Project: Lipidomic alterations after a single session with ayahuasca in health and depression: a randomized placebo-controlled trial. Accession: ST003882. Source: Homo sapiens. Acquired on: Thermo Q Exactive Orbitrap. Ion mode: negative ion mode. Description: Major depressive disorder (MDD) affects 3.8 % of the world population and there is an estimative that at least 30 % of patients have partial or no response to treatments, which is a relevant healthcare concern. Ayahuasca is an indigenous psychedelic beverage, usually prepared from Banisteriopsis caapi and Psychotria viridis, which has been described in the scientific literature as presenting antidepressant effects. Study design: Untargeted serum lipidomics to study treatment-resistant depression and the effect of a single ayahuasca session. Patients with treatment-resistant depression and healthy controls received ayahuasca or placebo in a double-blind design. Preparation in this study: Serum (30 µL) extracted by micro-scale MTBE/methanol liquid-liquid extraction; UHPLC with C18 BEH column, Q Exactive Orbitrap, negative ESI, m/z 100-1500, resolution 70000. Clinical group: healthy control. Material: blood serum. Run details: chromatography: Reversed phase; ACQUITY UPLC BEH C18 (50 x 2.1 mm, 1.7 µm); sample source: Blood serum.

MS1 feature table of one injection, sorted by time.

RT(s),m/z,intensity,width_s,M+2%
628,595.277,1.9e5,9,-
629,765.341,5.0e5,14,-
629,526.331,3.4e5,17,-
629,183.033,2.6e5,39,-
629,619.350,2.5e5,9,-
629,376.891,2.5e5,14,-
629,596.526,2.4e5,4,-
629,378.985,2.3e5,10,-
629,487.290,2.1e5,9,-
629,215.010,1.9e5,7,-
629,360.977,4.6e5,36,-
629,483.264,4.2e5,46,-
629,494.899,4.2e5,28,-
629,255.949,4.0e5,43,-
629,196.994,3.5e5,39,-
629,216.989,2.5e5,24,-
629,216.004,2.5e5,17,-
629,500.917,2.4e5,22,-
630,407.283,3.8e5,6,-
630,621.208,3.7e5,26,-
630,334.993,3.4e5,37,-
630,353.929,2.7e5,9,-
630,209.934,2.4e5,22,-
630,333.156,2.1e5,5,-
630,314.873,1.9e5,10,-
631,663.630,4.4e5,15,-
631,603.252,4.1e5,36,-
631,290.884,2.9e5,18,-
631,316.925,2.5e5,18,-
631,597.218,2.4e5,11,-
631,621.002,2.2e5,13,-
631,156.999,2.1e5,13,-
631,537.680,2.0e5,6,-
632,311.902,4.0e5,37,-
632,350.850,3.5e5,40,-
632,300.912,2.9e5,25,-
632,550.840,3.9e5,24,-
632,537.292,2.6e5,30,-
632,227.165,2.4e5,5,-
632,242.176,2.2e5,6,-
632,124.848,1.8e5,15,-
632,124.849,1.7e5,3,-
633,535.386,4.4e5,43,-
633,509.360,4.2e5,4,-
633,507.479,3.7e5,9,-
633,312.899,3.5e5,30,-
633,306.027,3.4e5,72,-
633,510.918,3.2e5,41,-
633,150.002,2.5e5,10,-
633,602.311,2.2e5,7,-
633,101.061,2.1e5,4,-
634,762.600,4.1e5,14,-
634,315.927,3.6e5,38,-
634,621.474,3.2e5,14,-
634,457.999,3.1e5,46,-
634,572.877,2.9e5,31,-
634,172.142,2.6e5,5,-
634,141.062,2.5e5,44,-
634,223.029,2.0e5,5,-
634,520.242,5.0e5,29,-
634,750.304,4.5e5,22,-
634,725.285,4.0e5,29,-
634,203.991,3.9e5,32,-
634,869.676,3.7e5,17,-
634,670.574,3.4e5,16,-
634,275.026,3.2e5,23,-
634,491.245,3.1e5,13,-
634,373.011,2.9e5,19,-
634,661.526,2.8e5,33,-
634,372.887,2.7e5,29,-
634,228.045,2.5e5,5,-
634,375.203,2.3e5,10,-
635,428.916,4.4e5,33,-
635,408.870,4.4e5,22,-
635,431.229,2.6e5,37,-
636,490.873,5.0e5,31,-
636,237.993,4.6e5,41,-
636,297.008,2.9e5,11,-
636,253.217,2.8e5,26,-
636,437.276,2.4e5,10,-
636,347.171,2.3e5,7,-
637,516.935,4.7e5,20,-
637,238.990,4.4e5,49,-
637,707.656,4.3e5,5,-
637,314.916,3.8e5,28,-
637,301.166,3.0e5,14,-
637,364.889,2.5e5,10,-
637,751.306,2.4e5,9,-
637,402.000,2.2e5,10,-
637,844.606,2.0e5,5,-
637,468.838,2.0e5,4,-
637,594.859,1.8e5,5,-
637,568.353,4.4e5,35,-
637,711.304,4.4e5,32,-
637,630.342,4.2e5,34,-
637,651.477,4.1e5,4,-
637,302.999,3.8e5,85,-
637,545.457,3.5e5,4,-
637,300.081,3.3e5,67,-
637,396.877,2.7e5,51,-
637,651.247,2.3e5,9,-
637,178.978,1.6e5,6,-
638,338.914,2.7e5,9,-
638,378.985,2.5e5,5,-
638,228.205,2.1e5,7,-
638,807.334,2.0e5,9,-
638,224.993,2.0e5,11,-
638,240.945,1.6e5,7,-
639,325.311,2.6e5,6,-
639,608.453,2.6e5,4,-
639,820.598,4.1e5,21,-
639,612.367,3.3e5,24,-
639,418.955,2.4e5,9,-
639,150.002,2.2e5,8,-
640,875.301,4.3e5,24,-
640,763.511,3.8e5,6,-
640,567.378,3.8e5,30,-
640,224.023,3.5e5,44,-
640,839.326,3.4e5,21,-
640,449.098,2.9e5,19,-
640,709.345,2.7e5,5,-
640,216.004,2.6e5,21,-
640,794.547,2.5e5,8,-
640,216.989,2.2e5,8,-
641,478.934,4.1e5,19,-
641,156.944,3.6e5,36,-
641,713.302,3.2e5,3,-
641,316.925,2.4e5,8,-
641,407.283,2.2e5,4,-
641,126.987,2.2e5,7,-
641,522.240,2.2e5,6,-
642,476.984,4.6e5,58,-
642,276.943,4.5e5,45,-
642,592.922,3.8e5,11,-
642,328.959,3.7e5,42,-
642,416.942,3.1e5,15,-
642,688.311,4.7e5,34,-
642,141.011,4.5e5,34,-
642,209.004,3.5e5,33,-
642,715.395,2.7e5,5,-
642,447.334,2.4e5,17,-
643,551.363,4.6e5,24,-
643,448.997,4.3e5,31,-
643,418.968,3.8e5,44,-
643,328.885,3.2e5,25,-
643,442.980,3.1e5,40,-
643,478.985,2.8e5,24,-
643,217.088,2.5e5,50,-
643,264.161,2.0e5,4,-
644,351.221,4.0e5,39,-
644,466.471,3.3e5,8,-
644,359.208,2.5e5,8,-
644,574.966,4.2e5,44,-
644,396.983,3.2e5,43,-
645,412.951,4.4e5,27,-
645,461.240,1.9e5,11,-
646,531.284,4.3e5,44,-
646,705.676,3.9e5,13,-
646,874.305,3.4e5,16,-
646,633.327,3.3e5,9,-
646,661.526,3.1e5,11,-
646,360.017,2.9e5,7,-
646,198.976,2.7e5,5,-
646,537.390,2.3e5,4,-
646,186.114,2.2e5,5,-
647,416.976,3.6e5,25,-
647,353.930,2.5e5,14,-
647,243.160,2.1e5,5,-
647,814.338,2.0e5,4,-
647,257.052,2.8e5,35,-
647,378.985,2.8e5,7,-
647,252.979,2.6e5,25,-
647,216.918,2.5e5,30,-
648,873.303,4.6e5,16,-
648,537.305,2.8e5,8,-
648,301.078,2.5e5,14,-
648,140.972,2.5e5,50,-
648,289.129,2.2e5,11,-
648,759.350,2.1e5,9,-
648,354.014,2.0e5,4,-
649,509.359,3.5e5,6,-
649,759.404,3.1e5,20,-
649,363.203,2.5e5,14,-
649,813.337,2.2e5,9,-
649,445.258,2.4e5,20,-
649,165.041,2.1e5,9,-
649,217.017,2.0e5,11,-
650,356.975,4.2e5,37,-
650,141.021,3.9e5,61,-
650,187.098,2.4e5,15,-
650,898.349,2.3e5,8,-
650,280.979,2.2e5,6,-
650,172.142,1.8e5,6,-
651,279.918,3.7e5,7,-
651,202.997,2.6e5,17,-
651,429.213,2.5e5,6,-
651,745.708,2.2e5,5,-
651,411.348,2.1e5,9,-
651,314.916,1.9e5,3,-
652,297.008,2.7e5,43,-
